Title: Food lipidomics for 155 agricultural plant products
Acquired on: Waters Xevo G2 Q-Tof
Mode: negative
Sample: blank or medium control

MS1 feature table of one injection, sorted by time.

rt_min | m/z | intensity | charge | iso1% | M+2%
11.36 | 195.813 | 3.9e2 | - | - | -
11.36 | 125.037 | 1.3e2 | - | - | -
11.37 | 120.059 | 1.8e2 | - | - | -
11.37 | 138.017 | 1.7e2 | - | - | -
11.37 | 137.009 | 1.9e2 | - | - | -
11.37 | 123.055 | 1.5e2 | - | - | -
11.38 | 695.457 | 3.4e2 | - | - | -
11.38 | 669.449 | 2.8e2 | - | - | -
11.38 | 324.710 | 2.8e2 | - | - | -
11.38 | 492.115 | 1.6e2 | - | - | -
11.38 | 182.978 | 1.3e2 | - | - | -
11.39 | 199.803 | 4.3e2 | - | - | -
11.39 | 187.940 | 3.8e2 | - | - | -
11.39 | 219.843 | 2.5e2 | - | - | -
11.39 | 318.716 | 2.5e2 | - | - | -
11.39 | 693.462 | 1.7e2 | - | - | -
11.40 | 430.630 | 1.5e2 | - | - | -
11.41 | 181.937 | 2.7e2 | - | - | -
11.41 | 162.841 | 2.0e2 | - | - | -
11.41 | 124.050 | 2.5e2 | - | - | -
11.41 | 672.474 | 2.0e2 | - | - | -
11.42 | 134.037 | 1.8e2 | - | - | -
11.42 | 130.041 | 1.8e2 | - | - | -
11.43 | 137.036 | 2.2e2 | - | - | -
11.43 | 152.046 | 1.2e2 | - | - | -
11.43 | 148.056 | 1.5e2 | - | - | -
11.44 | 127.052 | 2.5e2 | - | - | -
11.44 | 693.464 | 1.3e2 | - | - | -
11.44 | 146.877 | 1.4e2 | - | - | -
11.45 | 144.881 | 4.5e2 | - | - | -
11.45 | 195.813 | 3.7e2 | - | - | -
11.45 | 432.627 | 1.8e2 | - | - | -
11.45 | 106.038 | 1.8e2 | - | - | -
11.45 | 136.051 | 1.4e2 | - | - | -
11.46 | 669.454 | 4.9e2 | 1 | 41 | -
11.46 | 226.900 | 1.5e2 | - | - | -
11.46 | 169.878 | 1.3e2 | - | - | -
11.47 | 146.966 | 3.7e2 | - | - | -
11.47 | 148.051 | 3.0e2 | - | - | -
11.47 | 322.711 | 4.7e2 | - | - | -
11.47 | 134.033 | 2.3e2 | - | - | -
11.47 | 174.955 | 1.4e2 | - | - | -
11.48 | 123.054 | 3.5e2 | - | - | -
11.48 | 199.805 | 2.6e2 | - | - | -
11.48 | 693.435 | 2.0e2 | - | - | -
11.49 | 121.036 | 1.9e2 | - | - | -
11.49 | 107.025 | 1.6e2 | - | - | -
11.49 | 671.469 | 3.7e2 | 1 | 58 | -
11.49 | 324.712 | 3.6e2 | - | - | -
11.50 | 221.843 | 3.4e2 | - | - | -
11.50 | 106.044 | 1.8e2 | - | - | -
11.51 | 693.457 | 2.3e2 | - | - | -
11.51 | 257.818 | 2.0e2 | - | - | -
11.51 | 320.719 | 4.8e2 | - | - | -
11.51 | 485.287 | 1.9e2 | - | - | -
11.51 | 148.051 | 1.6e2 | - | - | -
11.51 | 123.060 | 1.6e2 | - | - | -
11.51 | 174.959 | 1.3e2 | - | - | -
11.52 | 195.811 | 3.6e2 | - | - | -
11.52 | 255.821 | 2.1e2 | - | - | -
11.52 | 146.964 | 1.5e2 | - | - | -
11.52 | 694.465 | 1.5e2 | - | - | -
11.52 | 134.038 | 1.5e2 | - | - | -
11.53 | 181.939 | 3.6e2 | - | - | -
11.53 | 139.011 | 2.7e2 | - | - | -
11.53 | 324.716 | 2.5e2 | - | - | -
11.53 | 696.468 | 2.5e2 | - | - | -
11.53 | 669.435 | 1.6e2 | - | - | -
11.53 | 133.048 | 1.1e2 | - | - | -
11.54 | 219.850 | 3.1e2 | - | - | -
11.55 | 142.880 | 3.2e2 | - | - | -
11.55 | 181.933 | 2.0e2 | - | - | -
11.55 | 123.055 | 2.2e2 | - | - | -
11.55 | 318.717 | 1.9e2 | - | - | -
11.55 | 119.947 | 1.8e2 | - | - | -
11.56 | 257.820 | 2.7e2 | - | - | -
11.57 | 197.805 | 4.9e2 | - | - | -
11.57 | 121.036 | 1.3e2 | - | - | -
11.57 | 154.919 | 1.2e2 | - | - | -
11.57 | 199.806 | 3.1e2 | - | - | -
11.57 | 122.037 | 1.8e2 | - | - | -
11.58 | 219.844 | 3.8e2 | - | - | -
11.58 | 123.056 | 1.9e2 | - | - | -
11.59 | 324.711 | 2.8e2 | - | - | -
11.59 | 127.053 | 1.5e2 | - | - | -
11.60 | 696.467 | 1.4e2 | - | - | -
11.61 | 197.808 | 4.1e2 | - | - | -
11.61 | 127.946 | 2.0e2 | - | - | -
11.61 | 216.909 | 1.4e2 | - | - | -
11.61 | 255.822 | 1.6e2 | - | - | -
11.61 | 162.840 | 1.5e2 | - | - | -
11.61 | 120.056 | 1.2e2 | - | - | -
11.61 | 322.717 | 4.7e2 | - | - | -
11.61 | 324.718 | 4.0e2 | - | - | -
11.61 | 137.010 | 2.7e2 | - | - | -
11.62 | 139.048 | 1.2e2 | - | - | -
11.62 | 127.050 | 2.6e2 | - | - | -
11.63 | 231.933 | 1.6e2 | - | - | -
11.63 | 669.444 | 2.7e2 | - | - | -
11.63 | 299.869 | 1.6e2 | - | - | -
11.64 | 124.053 | 2.1e2 | - | - | -
11.64 | 279.857 | 1.6e2 | - | - | -
11.65 | 162.840 | 1.7e2 | - | - | -
11.66 | 142.883 | 4.4e2 | - | - | -
11.66 | 182.838 | 3.2e2 | - | - | -
11.66 | 130.040 | 1.9e2 | - | - | -
11.66 | 144.882 | 2.9e2 | - | - | -
11.67 | 124.046 | 4.3e2 | - | - | -
11.67 | 494.105 | 1.8e2 | - | - | -
11.67 | 216.913 | 1.4e2 | - | - | -
11.68 | 146.880 | 5.0e2 | - | - | -
11.69 | 144.878 | 3.9e2 | - | - | -
11.70 | 286.756 | 3.2e2 | - | - | -
11.71 | 695.463 | 4.2e2 | - | - | -
11.71 | 106.039 | 3.6e2 | - | - | -
11.71 | 221.843 | 2.9e2 | - | - | -
11.71 | 255.820 | 2.9e2 | - | - | -
11.71 | 124.050 | 2.5e2 | - | - | -
11.71 | 138.020 | 1.6e2 | - | - | -
11.71 | 120.056 | 2.9e2 | - | - | -
11.72 | 144.881 | 4.0e2 | - | - | -
11.72 | 162.837 | 2.6e2 | - | - | -
11.73 | 123.056 | 2.6e2 | - | - | -
11.73 | 693.441 | 2.5e2 | - | - | -
11.73 | 150.066 | 1.3e2 | - | - | -
11.74 | 195.813 | 4.4e2 | - | - | -
11.74 | 148.049 | 2.6e2 | - | - | -
11.74 | 119.948 | 2.2e2 | - | - | -
11.75 | 199.807 | 2.9e2 | - | - | -
11.75 | 107.024 | 1.3e2 | - | - | -
11.76 | 670.441 | 2.1e2 | - | - | -
11.76 | 160.842 | 2.1e2 | - | - | -
11.76 | 691.428 | 1.6e2 | - | - | -
11.76 | 130.991 | 1.4e2 | - | - | -
11.77 | 197.804 | 4.5e2 | - | - | -
11.77 | 199.806 | 3.0e2 | - | - | -
11.77 | 142.884 | 2.5e2 | - | - | -
11.77 | 121.028 | 2.5e2 | - | - | -
11.77 | 122.037 | 1.4e2 | - | - | -
11.77 | 695.449 | 4.0e2 | - | - | -
11.77 | 106.041 | 2.7e2 | - | - | -
11.78 | 255.822 | 2.4e2 | - | - | -
11.78 | 148.053 | 1.9e2 | - | - | -
11.78 | 124.048 | 2.3e2 | - | - | -
11.78 | 136.049 | 2.2e2 | - | - | -
11.79 | 430.630 | 1.4e2 | - | - | -
11.79 | 150.068 | 1.2e2 | - | - | -
11.80 | 134.035 | 2.6e2 | - | - | -
11.80 | 261.891 | 1.5e2 | - | - | -
11.81 | 322.710 | 3.6e2 | - | - | -
11.81 | 146.875 | 2.5e2 | - | - | -
11.81 | 485.290 | 1.5e2 | - | - | -
11.82 | 219.843 | 4.1e2 | - | - | -
11.82 | 199.803 | 3.8e2 | - | - | -
11.82 | 110.040 | 2.2e2 | - | - | -
11.83 | 160.847 | 3.5e2 | - | - | -
11.83 | 107.025 | 3.0e2 | - | - | -
11.84 | 144.884 | 4.3e2 | - | - | -
11.85 | 162.839 | 4.2e2 | - | - | -
11.86 | 187.937 | 2.8e2 | - | - | -
11.86 | 182.836 | 1.8e2 | - | - | -
11.86 | 669.448 | 4.6e2 | 1 | 35 | -
11.86 | 127.051 | 1.3e2 | - | - | -
11.86 | 199.809 | 3.4e2 | - | - | -
11.86 | 672.470 | 2.2e2 | - | - | -
11.86 | 119.946 | 1.8e2 | - | - | -
11.86 | 286.751 | 1.2e2 | - | - | -
11.87 | 106.042 | 2.8e2 | - | - | -
11.87 | 124.053 | 2.0e2 | - | - | -
11.88 | 142.880 | 3.1e2 | - | - | -
11.88 | 257.816 | 1.2e2 | - | - | -
11.88 | 671.467 | 4.8e2 | - | - | -
11.88 | 221.840 | 3.2e2 | - | - | -
11.88 | 123.057 | 1.8e2 | - | - | -
11.88 | 697.469 | 1.2e2 | - | - | -
11.88 | 187.941 | 1.5e2 | - | - | -
11.89 | 219.845 | 3.9e2 | - | - | -
11.90 | 322.713 | 4.3e2 | - | - | -
11.90 | 181.938 | 1.9e2 | - | - | -
11.90 | 158.890 | 1.4e2 | - | - | -
11.90 | 125.034 | 1.7e2 | - | - | -
11.91 | 139.006 | 3.2e2 | - | - | -
11.91 | 123.055 | 2.6e2 | - | - | -
11.91 | 134.035 | 1.7e2 | - | - | -
11.91 | 224.897 | 2.1e2 | - | - | -
11.92 | 377.262 | 2.3e2 | - | - | -
11.93 | 696.449 | 4.4e2 | - | - | -
11.93 | 199.803 | 2.1e2 | - | - | -
11.93 | 137.011 | 1.4e2 | - | - | -
11.93 | 142.884 | 2.9e2 | - | - | -
11.93 | 697.476 | 1.9e2 | - | - | -
11.93 | 148.052 | 1.3e2 | - | - | -
11.94 | 691.422 | 3.1e2 | - | - | -
11.94 | 136.055 | 2.8e2 | - | - | -
11.94 | 669.448 | 2.6e2 | - | - | -
11.95 | 257.825 | 1.6e2 | - | - | -
11.96 | 695.462 | 3.1e2 | - | - | -
11.96 | 134.038 | 2.7e2 | - | - | -
11.96 | 160.842 | 2.6e2 | - | - | -
11.96 | 485.272 | 2.3e2 | - | - | -
11.96 | 257.818 | 1.4e2 | - | - | -
11.96 | 322.715 | 4.8e2 | - | - | -
11.96 | 146.966 | 2.9e2 | - | - | -
11.97 | 127.055 | 4.4e2 | - | - | -
11.97 | 255.821 | 2.4e2 | - | - | -
11.97 | 671.468 | 4.1e2 | - | - | -
11.97 | 119.946 | 2.5e2 | - | - | -
11.97 | 324.707 | 2.4e2 | - | - | -
11.97 | 106.038 | 2.2e2 | - | - | -
11.98 | 162.840 | 3.1e2 | - | - | -
11.98 | 181.938 | 1.4e2 | - | - | -
11.98 | 197.809 | 4.2e2 | - | - | -
11.98 | 672.473 | 2.1e2 | - | - | -
11.98 | 167.876 | 1.2e2 | - | - | -
11.99 | 263.889 | 1.8e2 | - | - | -
11.99 | 124.055 | 1.3e2 | - | - | -
12.00 | 224.898 | 2.8e2 | - | - | -
12.00 | 318.719 | 1.5e2 | - | - | -
12.01 | 322.712 | 4.4e2 | - | - | -
12.01 | 199.804 | 3.3e2 | - | - | -
12.01 | 134.034 | 2.9e2 | - | - | -
12.02 | 669.440 | 3.2e2 | - | - | -
12.02 | 123.060 | 1.7e2 | - | - | -
12.02 | 107.024 | 1.1e2 | - | - | -
12.02 | 136.051 | 2.0e2 | - | - | -
12.02 | 321.967 | 1.9e2 | - | - | -
12.03 | 106.043 | 2.4e2 | - | - | -
12.04 | 430.631 | 2.3e2 | - | - | -
12.04 | 697.464 | 3.9e2 | - | - | -
12.04 | 187.944 | 2.4e2 | - | - | -
12.05 | 282.914 | 1.9e2 | - | - | -
12.05 | 494.103 | 1.4e2 | - | - | -
12.05 | 124.052 | 3.2e2 | - | - | -
12.06 | 119.946 | 3.5e2 | - | - | -
12.06 | 695.468 | 3.1e2 | - | - | -
12.06 | 162.837 | 2.4e2 | - | - | -
12.06 | 670.453 | 2.0e2 | - | - | -
12.07 | 182.840 | 2.8e2 | - | - | -
12.07 | 134.040 | 2.1e2 | - | - | -
12.07 | 146.966 | 3.6e2 | - | - | -
12.07 | 769.437 | 1.6e2 | - | - | -
12.07 | 148.047 | 2.1e2 | - | - | -
12.07 | 123.058 | 1.9e2 | - | - | -
12.08 | 146.877 | 3.0e2 | - | - | -
12.08 | 297.865 | 1.2e2 | - | - | -
12.09 | 219.841 | 2.7e2 | - | - | -
12.09 | 430.637 | 1.2e2 | - | - | -
12.10 | 219.846 | 5.0e2 | - | - | -
12.10 | 324.708 | 2.9e2 | - | - | -
12.10 | 693.450 | 2.1e2 | - | - | -
12.10 | 139.007 | 1.9e2 | - | - | -
12.11 | 199.806 | 4.1e2 | - | - | -
12.11 | 257.818 | 2.1e2 | - | - | -
12.12 | 123.053 | 1.4e2 | - | - | -
12.12 | 150.068 | 1.2e2 | - | - | -
12.12 | 485.288 | 1.4e2 | - | - | -
12.13 | 148.049 | 3.9e2 | - | - | -
12.13 | 226.892 | 3.3e2 | - | - | -
12.13 | 669.437 | 3.1e2 | - | - | -
12.13 | 204.937 | 2.5e2 | - | - | -
12.13 | 106.038 | 2.2e2 | - | - | -
12.15 | 492.106 | 1.7e2 | - | - | -
12.15 | 221.844 | 2.7e2 | - | - | -
12.15 | 299.864 | 1.2e2 | - | - | -
12.16 | 107.026 | 1.7e2 | - | - | -
12.16 | 485.280 | 1.2e2 | - | - | -
12.16 | 219.843 | 4.3e2 | - | - | -
12.17 | 111.017 | 1.8e2 | - | - | -
12.17 | 357.876 | 1.3e2 | - | - | -
12.17 | 199.801 | 3.3e2 | - | - | -
12.17 | 146.877 | 2.2e2 | - | - | -
12.17 | 136.052 | 1.4e2 | - | - | -
12.17 | 697.466 | 1.2e2 | - | - | -
12.17 | 125.036 | 2.7e2 | - | - | -
12.18 | 324.714 | 2.6e2 | - | - | -
12.18 | 182.839 | 2.5e2 | - | - | -
12.19 | 137.031 | 4.2e2 | - | - | -
12.19 | 669.442 | 3.4e2 | - | - | -
12.19 | 696.467 | 1.8e2 | - | - | -
12.19 | 181.939 | 1.6e2 | - | - | -
12.19 | 322.718 | 4.4e2 | - | - | -
12.19 | 216.905 | 3.0e2 | - | - | -
12.19 | 120.056 | 1.7e2 | - | - | -
12.20 | 144.881 | 4.4e2 | - | - | -
12.20 | 195.813 | 2.4e2 | - | - | -
12.20 | 318.718 | 1.9e2 | - | - | -
12.20 | 672.474 | 1.8e2 | - | - | -
12.21 | 430.632 | 2.5e2 | - | - | -
12.22 | 219.844 | 3.1e2 | - | - | -
12.22 | 492.109 | 2.0e2 | - | - | -
12.22 | 201.959 | 1.3e2 | - | - | -
12.23 | 182.837 | 3.5e2 | - | - | -
12.23 | 150.073 | 1.8e2 | - | - | -
12.23 | 167.880 | 3.0e2 | - | - | -
12.23 | 107.025 | 2.8e2 | - | - | -
12.24 | 106.039 | 2.2e2 | - | - | -
12.24 | 160.841 | 1.5e2 | - | - | -
12.24 | 123.057 | 2.9e2 | - | - | -
12.24 | 139.008 | 2.3e2 | - | - | -
12.24 | 124.056 | 2.2e2 | - | - | -
12.25 | 756.439 | 4.5e2 | - | - | -
12.25 | 324.710 | 2.5e2 | - | - | -
12.25 | 137.036 | 2.1e2 | - | - | -
12.25 | 260.873 | 1.9e2 | - | - | -
12.27 | 324.715 | 2.7e2 | - | - | -
12.28 | 247.906 | 1.8e2 | - | - | -
12.28 | 157.933 | 1.4e2 | - | - | -
12.28 | 121.943 | 1.2e2 | - | - | -
12.28 | 261.884 | 2.2e2 | - | - | -
12.29 | 144.883 | 4.6e2 | - | - | -
12.29 | 485.285 | 3.3e2 | - | - | -
12.29 | 201.955 | 2.2e2 | - | - | -
12.29 | 130.042 | 2.0e2 | - | - | -
12.29 | 697.467 | 3.0e2 | - | - | -
12.29 | 123.056 | 2.5e2 | - | - | -
12.29 | 137.034 | 2.5e2 | - | - | -
12.30 | 324.711 | 2.5e2 | - | - | -
12.31 | 139.010 | 2.6e2 | - | - | -
12.31 | 187.943 | 2.0e2 | - | - | -
12.31 | 146.880 | 1.6e2 | - | - | -
12.31 | 221.845 | 3.4e2 | - | - | -
12.32 | 669.451 | 4.3e2 | - | - | -
12.32 | 138.017 | 1.2e2 | - | - | -
12.32 | 142.882 | 3.3e2 | - | - | -
12.32 | 174.954 | 1.8e2 | - | - | -
12.32 | 199.798 | 1.6e2 | - | - | -
12.33 | 693.450 | 4.8e2 | - | - | -
12.33 | 195.805 | 2.1e2 | - | - | -
12.33 | 282.916 | 1.5e2 | - | - | -
12.33 | 222.793 | 1.4e2 | - | - | -
12.33 | 318.724 | 1.7e2 | - | - | -
12.34 | 146.965 | 3.7e2 | - | - | -
12.34 | 696.466 | 1.7e2 | - | - | -
12.34 | 119.949 | 1.6e2 | - | - | -
12.34 | 324.956 | 1.1e2 | - | - | -
12.35 | 107.026 | 2.1e2 | - | - | -
12.35 | 123.058 | 2.3e2 | - | - | -
12.36 | 125.036 | 1.2e2 | - | - | -
12.36 | 144.884 | 3.1e2 | - | - | -
12.36 | 136.055 | 1.7e2 | - | - | -
12.36 | 695.457 | 2.5e2 | - | - | -
12.36 | 324.716 | 2.0e2 | - | - | -
12.36 | 157.928 | 1.2e2 | - | - | -
12.37 | 134.040 | 1.6e2 | - | - | -
12.38 | 221.843 | 3.2e2 | - | - | -
12.38 | 182.838 | 2.2e2 | - | - | -
12.38 | 137.039 | 1.5e2 | - | - | -
12.38 | 696.476 | 2.2e2 | - | - | -
12.38 | 430.624 | 1.4e2 | - | - | -
12.41 | 127.049 | 1.2e2 | - | - | -
12.41 | 324.708 | 3.7e2 | - | - | -
12.41 | 139.013 | 3.0e2 | - | - | -
12.41 | 187.940 | 1.4e2 | - | - | -
12.41 | 485.269 | 3.8e2 | - | - | -
12.41 | 162.838 | 2.6e2 | - | - | -
12.41 | 120.057 | 2.0e2 | - | - | -
12.41 | 106.043 | 1.6e2 | - | - | -
12.42 | 234.866 | 1.2e2 | - | - | -
12.43 | 142.883 | 3.1e2 | - | - | -
12.44 | 671.467 | 4.2e2 | - | - | -
12.44 | 492.103 | 2.0e2 | - | - | -
12.44 | 106.041 | 2.6e2 | - | - | -
12.44 | 139.008 | 1.2e2 | - | - | -
12.45 | 111.018 | 1.3e2 | - | - | -
12.45 | 125.037 | 1.8e2 | - | - | -
12.45 | 160.848 | 1.5e2 | - | - | -
12.45 | 494.114 | 1.2e2 | - | - | -
12.45 | 197.805 | 4.2e2 | - | - | -
12.45 | 120.052 | 1.9e2 | - | - | -
12.45 | 148.055 | 1.8e2 | - | - | -
12.45 | 123.061 | 1.8e2 | - | - | -
12.46 | 671.459 | 2.6e2 | 1 | 61 | -
12.46 | 697.480 | 2.1e2 | - | - | -
12.47 | 430.627 | 1.7e2 | - | - | -
12.47 | 286.755 | 1.6e2 | - | - | -
12.48 | 695.469 | 4.8e2 | - | - | -
12.48 | 125.040 | 3.4e2 | - | - | -
12.48 | 187.939 | 3.0e2 | - | - | -
12.48 | 693.446 | 3.0e2 | - | - | -
12.48 | 139.051 | 1.9e2 | - | - | -
12.49 | 195.809 | 4.0e2 | - | - | -
12.49 | 146.967 | 2.0e2 | - | - | -
12.49 | 146.880 | 1.3e2 | - | - | -
12.49 | 695.457 | 4.3e2 | - | - | -
12.50 | 732.414 | 2.8e2 | - | - | -
12.50 | 671.451 | 2.8e2 | - | - | -
12.50 | 134.035 | 2.5e2 | - | - | -
12.50 | 432.622 | 1.5e2 | - | - | -
12.50 | 110.044 | 1.4e2 | - | - | -
12.50 | 221.844 | 3.1e2 | - | - | -
12.51 | 199.804 | 4.5e2 | - | - | -
12.51 | 197.811 | 4.8e2 | - | - | -
12.51 | 212.879 | 1.2e2 | - | - | -
12.52 | 240.868 | 2.5e2 | - | - | -
12.52 | 669.435 | 3.6e2 | - | - | -
12.52 | 697.502 | 2.7e2 | - | - | -
12.53 | 320.718 | 4.8e2 | - | - | -
12.53 | 255.827 | 2.4e2 | - | - | -
12.53 | 123.057 | 2.0e2 | - | - | -
12.53 | 318.713 | 3.4e2 | - | - | -
